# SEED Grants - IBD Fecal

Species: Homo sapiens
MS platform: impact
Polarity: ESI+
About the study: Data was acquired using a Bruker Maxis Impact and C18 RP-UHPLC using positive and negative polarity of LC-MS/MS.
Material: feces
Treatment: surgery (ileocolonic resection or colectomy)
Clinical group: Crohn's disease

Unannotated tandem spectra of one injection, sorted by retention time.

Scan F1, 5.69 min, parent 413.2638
mz,intensity
411.2491,74
413.2658,100

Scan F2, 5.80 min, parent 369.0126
mz,intensity
268.2605,100
276.4752,6
297.4802,6

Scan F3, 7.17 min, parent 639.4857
mz,intensity
321.2083,16
339.2187,72
340.2227,13
357.2286,100
358.2339,19
375.2414,27
376.2429,7
639.4888,20

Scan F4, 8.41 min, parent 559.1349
mz,intensity
184.8838,5
223.0574,5
227.0388,5
357.0730,5
559.1312,100

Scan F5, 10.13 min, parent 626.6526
mz,intensity
190.9019,16
289.9387,5
393.9703,6
395.9710,4
416.9696,4
457.9890,4
475.9909,7
476.9969,8
478.9898,5
541.0111,15
542.0021,6
559.0156,5
623.0311,100
624.0346,79
625.0308,11

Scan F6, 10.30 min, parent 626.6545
mz,intensity
190.8985,6
394.9688,4
476.9960,5
478.9902,7
541.0141,18
542.0081,8
559.0215,5
622.0302,8
623.0309,100
624.0334,78
625.0377,12

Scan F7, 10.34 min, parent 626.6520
mz,intensity
190.8986,7
393.9724,4
394.9760,4
476.9956,6
477.9898,6
478.9990,6
541.0042,17
542.0151,12
559.0197,7
560.0193,6
623.0319,100
624.0345,83
625.0387,12

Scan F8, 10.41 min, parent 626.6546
mz,intensity
190.8998,10
456.9832,4
476.9914,7
477.9846,4
540.0043,5
541.0086,10
542.0038,7
559.0206,7
622.0319,6
623.0319,100
624.0325,84
625.0358,10

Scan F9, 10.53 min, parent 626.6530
mz,intensity
190.9001,5
414.9766,5
476.9968,8
478.9905,4
540.0084,5
541.0112,13
542.0034,13
559.0187,10
623.0307,100
624.0320,83
625.0395,12
